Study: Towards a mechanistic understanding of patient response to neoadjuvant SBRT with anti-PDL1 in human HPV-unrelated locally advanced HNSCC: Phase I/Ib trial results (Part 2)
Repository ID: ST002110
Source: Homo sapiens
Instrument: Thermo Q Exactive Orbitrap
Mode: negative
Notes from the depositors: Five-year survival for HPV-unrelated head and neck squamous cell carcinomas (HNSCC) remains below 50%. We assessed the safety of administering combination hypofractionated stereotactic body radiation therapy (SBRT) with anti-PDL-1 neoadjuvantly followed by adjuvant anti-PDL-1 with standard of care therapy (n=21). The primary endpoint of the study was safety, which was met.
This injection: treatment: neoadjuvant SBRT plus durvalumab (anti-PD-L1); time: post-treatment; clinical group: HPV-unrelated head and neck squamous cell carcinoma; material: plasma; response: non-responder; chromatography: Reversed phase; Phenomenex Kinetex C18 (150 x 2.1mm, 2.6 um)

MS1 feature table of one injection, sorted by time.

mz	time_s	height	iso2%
297.047	143	1.4e5	-
136.998	143	2.9e4	-
161.022	143	2.4e4	-
275.080	144	2.5e4	-
122.054	144	2.2e4	-
193.039	144	2.1e4	-
134.011	144	2.1e4	-
154.027	145	1.0e5	-
179.020	145	3.7e4	-
519.390	145	3.4e4	-
172.070	145	3.0e4	-
127.016	145	2.8e4	-
124.027	145	2.6e4	-
191.020	145	2.5e4	-
175.037	145	2.5e4	-
366.221	145	2.3e4	-
150.041	145	1.9e4	-
376.297	145	1.2e5	-
253.048	145	2.0e4	-
209.046	145	1.9e4	-
174.049	146	2.7e4	-
109.027	146	2.0e4	-
500.278	147	4.2e4	-
279.075	147	1.8e4	-
212.021	147	1.7e4	-
125.054	148	2.0e4	-
192.015	148	1.9e4	-
193.051	148	1.9e4	-
193.039	148	1.8e4	-
206.031	148	1.7e4	-
110.043	148	1.6e4	-
301.217	148	7.7e4	-
833.518	149	2.1e4	-
251.201	149	1.2e5	-
468.289	149	1.6e4	-
145.022	150	1.7e4	-
277.059	150	1.5e4	-
127.015	150	1.5e4	-
213.185	151	1.6e5	-
607.512	152	6.5e4	-
172.070	153	2.1e4	-
109.027	153	1.8e4	-
174.017	153	1.6e4	-
215.057	153	1.4e4	-
162.053	153	1.4e4	-
844.607	153	4.1e4	-
866.591	153	2.0e4	-
169.034	153	1.7e4	-
191.093	153	1.7e4	-
182.034	153	1.6e4	-
297.243	153	1.5e4	-
194.021	153	1.3e4	-
476.278	153	7.6e4	-
239.201	153	2.8e4	-
868.607	153	2.1e4	-
178.036	155	1.7e4	-
189.060	155	1.5e4	-
805.579	155	1.5e4	-
263.080	155	1.5e4	-
192.015	155	1.3e4	-
885.550	156	1.4e5	-
391.316	156	3.8e4	-
134.018	156	1.9e4	-
181.039	156	1.6e4	-
174.005	156	1.5e4	-
141.029	156	1.4e4	-
164.057	156	1.4e4	-
828.575	156	1.4e4	-
195.054	156	1.2e4	-
198.065	156	1.1e4	-
139.050	157	1.3e4	-
830.592	158	2.2e4	-
241.217	158	1.6e4	-
176.093	158	1.6e4	-
92.013	158	1.4e4	-
804.576	158	3.2e4	-
226.061	158	1.3e4	-
841.579	159	3.9e4	-
761.582	159	3.4e4	-
826.560	159	3.3e4	-
803.564	159	2.0e4	-
449.294	159	1.3e4	-
114.008	159	6.7e4	-
166.025	159	2.3e4	-
137.009	159	1.9e4	-
235.037	159	1.5e4	-
255.100	159	1.4e4	-
236.057	159	1.3e4	-
136.998	159	1.3e4	-
211.062	159	1.3e4	-
110.023	160	1.4e4	-
211.049	160	1.4e4	-
126.008	160	1.2e4	-
228.064	160	1.1e4	-
557.497	160	8.3e4	-
174.049	160	1.8e4	-
260.069	160	1.6e4	-
239.032	160	1.6e4	-
214.109	160	1.4e4	-
253.048	160	1.3e4	-
162.054	160	1.3e4	-
122.054	160	1.3e4	-
840.576	161	7.0e4	-
818.591	161	6.8e4	-
817.579	161	4.2e4	-
121.028	161	2.8e4	-
136.890	161	2.3e4	-
172.070	161	2.2e4	-
139.050	161	1.2e4	-
845.610	161	2.1e4	-
805.580	161	1.5e4	-
198.029	162	1.1e4	-
583.512	163	8.2e4	-
349.205	163	3.4e4	-
299.223	163	1.9e4	-
109.027	164	1.4e4	-
196.038	164	1.1e4	-
151.014	165	9.8e3	-
166.025	165	1.3e4	-
203.068	166	1.4e4	-
189.060	166	1.2e4	-
87.007	166	1.2e4	-
375.221	166	1.5e5	-
134.893	166	1.4e5	-
315.209	166	1.1e5	-
110.043	166	1.6e4	-
141.029	166	1.5e4	-
203.093	166	1.4e4	-
127.014	166	1.2e4	-
214.048	166	1.1e4	-
136.890	167	4.1e4	-
367.261	167	2.1e4	-
215.057	167	1.6e4	-
194.021	167	1.6e4	-
255.100	167	1.4e4	-
226.061	167	1.1e4	-
329.248	167	6.4e4	-
861.550	167	2.8e4	-
887.558	167	2.2e4	-
169.034	167	1.3e4	-
275.080	167	1.3e4	-
197.065	167	1.3e4	-
125.054	167	1.3e4	-
256.236	167	1.3e4	-
198.061	167	1.3e4	-
179.020	167	1.3e4	-
122.071	167	1.2e4	-
241.217	168	1.4e5	-
198.065	168	1.2e4	-
228.064	169	1.5e4	-
178.036	170	1.1e4	-
827.564	171	1.4e4	-
805.579	171	1.3e4	-
828.574	171	1.2e4	-
268.095	171	1.1e4	-
214.048	172	1.1e4	-
122.022	173	2.0e4	-
109.027	173	1.8e4	-
92.013	173	2.2e4	-
152.009	173	1.5e4	-
157.027	174	2.3e4	-
174.049	174	2.3e4	-
139.014	174	2.0e4	-
131.023	174	1.8e4	-
120.032	174	1.8e4	-
209.046	174	1.7e4	-
127.015	174	1.7e4	-
255.099	174	1.6e4	-
88.005	174	1.6e4	-
164.082	174	1.6e4	-
275.080	174	1.5e4	-
139.050	174	1.5e4	-
83.000	174	1.4e4	-
452.278	175	2.2e4	-
124.998	175	2.2e4	-
221.121	175	1.9e4	-
104.000	175	1.7e4	-
110.023	175	1.7e4	-
115.050	175	1.6e4	-
103.029	175	1.6e4	-
176.093	175	1.3e4	-
816.575	175	7.3e4	-
802.560	175	4.2e4	-
325.184	175	1.4e4	-
150.041	175	1.4e4	-
170.071	178	1.7e4	-
331.264	178	1.4e5	-
253.217	178	2.4e4	-
217.047	178	2.0e4	-
114.008	179	8.0e4	-
188.033	179	2.1e4	-
122.054	179	2.0e4	-
198.065	179	1.9e4	-
253.048	179	1.8e4	-
172.014	179	1.7e4	-
122.022	179	2.2e4	-
255.064	179	2.1e4	-
215.057	179	2.0e4	-
238.073	179	1.8e4	-
186.053	179	1.8e4	-
203.068	179	1.8e4	-
191.020	179	1.7e4	-
214.048	179	1.7e4	-
236.057	179	1.6e4	-
214.060	179	1.5e4	-
478.294	180	2.1e4	-
124.027	180	1.8e4	-
178.036	180	1.8e4	-
175.037	180	1.6e4	-
179.020	180	1.6e4	-
114.008	180	9.3e4	-
104.000	180	2.0e4	-
125.054	180	1.5e4	-
283.264	181	8.3e4	-
127.016	181	2.5e4	-
247.073	181	2.4e4	-
193.051	181	1.8e4	-
279.075	181	1.8e4	-
276.100	181	1.6e4	-
155.001	182	2.9e4	-
152.009	182	1.9e4	-
311.295	182	5.3e4	-
125.009	182	1.4e4	-
279.111	184	2.9e4	-
221.121	184	2.4e4	-
173.029	185	2.7e4	-
165.004	185	5.5e4	-
140.009	185	4.5e4	-
150.017	185	3.5e4	-
157.027	185	3.0e4	-
164.057	185	2.9e4	-
228.064	185	2.8e4	-
192.015	185	2.8e4	-
158.911	185	2.7e4	-
166.025	185	2.7e4	-
109.027	185	2.5e4	-
365.264	186	1.1e5	-
80.024	186	8.5e4	-
123.006	186	7.9e4	-
124.998	186	2.9e4	-
137.009	186	2.4e4	-
110.023	186	2.3e4	-
179.020	186	2.2e4	-
139.014	186	1.8e4	-
417.340	186	6.8e4	-
374.281	186	6.1e4	-
325.184	186	3.0e4	-
147.049	186	2.5e4	-
278.079	186	2.2e4	-
237.064	186	2.0e4	-
118.926	186	3.2e4	-
148.070	186	2.5e4	-
112.998	187	4.1e4	-
197.082	187	3.3e4	-
199.081	187	2.3e4	-
265.148	187	2.1e4	-
114.008	187	1.1e5	-
196.045	187	2.2e4	-
214.060	187	2.4e4	-
377.236	188	1.5e5	-
537.489	188	8.0e4	-
136.890	188	7.3e4	-
509.361	188	4.2e4	-
367.261	188	3.6e4	-
230.068	188	3.2e4	-
278.116	188	2.8e4	-
277.059	188	1.9e4	-
317.225	188	1.6e5	-
157.027	188	3.8e4	-
247.048	188	2.6e4	-
118.015	188	7.5e4	-
171.054	188	7.3e4	-
208.037	188	7.1e4	-
200.021	188	6.5e4	-
157.034	188	6.1e4	-
156.007	188	5.6e4	-
171.018	188	5.4e4	-
220.037	188	4.7e4	-
148.001	188	4.6e4	-
125.017	188	4.1e4	-
249.053	188	3.7e4	-
218.068	188	3.6e4	-
180.018	188	3.5e4	-
197.070	188	3.3e4	-
149.082	188	3.2e4	-
133.003	188	2.9e4	-
226.061	188	2.9e4	-
236.032	188	2.9e4	-
185.010	188	2.9e4	-
162.053	188	2.8e4	-
145.022	188	2.6e4	-
175.049	188	2.6e4	-
152.009	188	2.5e4	-
228.064	188	2.4e4	-
186.054	188	2.4e4	-
193.051	188	2.2e4	-
125.054	188	2.0e4	-
191.020	188	2.0e4	-
159.054	189	4.8e4	-
127.016	189	2.8e4	-
203.068	189	2.4e4	-
191.093	190	1.9e4	-
376.297	190	6.4e4	-
243.100	190	2.7e4	-
136.038	190	2.2e4	-
105.027	190	3.6e4	-
72.992	190	2.9e4	-
188.045	190	2.8e4	-
221.046	190	2.3e4	-
170.058	191	2.3e4	-
158.911	191	2.8e4	-
265.059	191	2.7e4	-
231.042	192	2.8e4	-
235.048	192	2.5e4	-
840.575	193	4.0e4	-
391.316	193	3.4e4	-
148.070	193	2.4e4	-
114.008	194	1.2e5	-
161.009	194	1.2e5	-
193.026	194	1.1e5	-
165.020	194	1.0e5	-
132.006	194	1.0e5	-
200.093	194	9.9e4	-
185.082	194	9.1e4	-
181.026	194	8.6e4	-
170.010	194	8.5e4	-
223.037	194	8.3e4	-
176.020	194	7.4e4	-
238.048	194	7.2e4	-
189.077	194	6.9e4	-
182.010	194	6.1e4	-
190.073	194	5.4e4	-
222.042	194	5.1e4	-
243.063	194	4.7e4	-
159.041	194	4.4e4	-
235.037	194	4.4e4	-
157.027	194	3.9e4	-
96.031	194	3.6e4	-
127.016	194	3.6e4	-
151.061	194	3.4e4	-
194.021	194	3.3e4	-
231.063	194	3.2e4	-
802.560	194	3.1e4	-
268.059	194	3.1e4	-
209.046	194	3.0e4	-
198.065	194	2.7e4	-
100.003	194	2.5e4	-
164.057	194	2.5e4	-
150.041	194	2.4e4	-
186.030	194	2.3e4	-
253.048	194	2.3e4	-
186.053	194	2.3e4	-
168.056	194	2.3e4	-
197.021	195	4.7e4	-
818.590	195	4.0e4	-
260.069	195	3.7e4	-
534.409	195	3.7e4	-
519.390	195	3.7e4	-
311.169	195	3.6e4	-
391.305	195	3.4e4	-
817.579	195	2.4e4	-
158.911	195	2.4e4	-
94.028	195	2.2e4	-
166.040	195	2.2e4	-
122.054	195	1.9e4	-
172.070	196	3.5e4	-
114.018	196	2.0e4	-
143.018	197	3.8e4	-
173.029	197	2.5e4	-
192.015	197	2.5e4	-
181.015	197	2.3e4	-
176.057	197	8.0e4	-
187.073	197	7.1e4	-
264.100	197	5.1e4	-
196.038	197	2.9e4	-
243.100	197	2.6e4	-
277.059	197	2.4e4	-
200.045	197	2.5e4	-
106.027	198	4.9e4	-
120.032	198	2.4e4	-
152.009	198	1.9e4	-
93.019	198	1.4e5	-
114.008	198	1.4e5	-
121.998	198	1.3e5	-
106.016	198	9.1e4	-
100.014	198	6.2e4	-
105.019	198	5.8e4	-
139.025	198	5.6e4	-
140.012	198	4.4e4	-
134.022	198	4.2e4	-
75.007	198	4.2e4	-
91.005	198	3.7e4	-
109.027	198	3.0e4	-
238.073	198	2.3e4	-
123.038	199	6.7e4	-
262.085	199	4.4e4	-
153.020	199	4.3e4	-
117.032	199	3.8e4	-
187.045	199	3.7e4	-
178.049	199	3.4e4	-
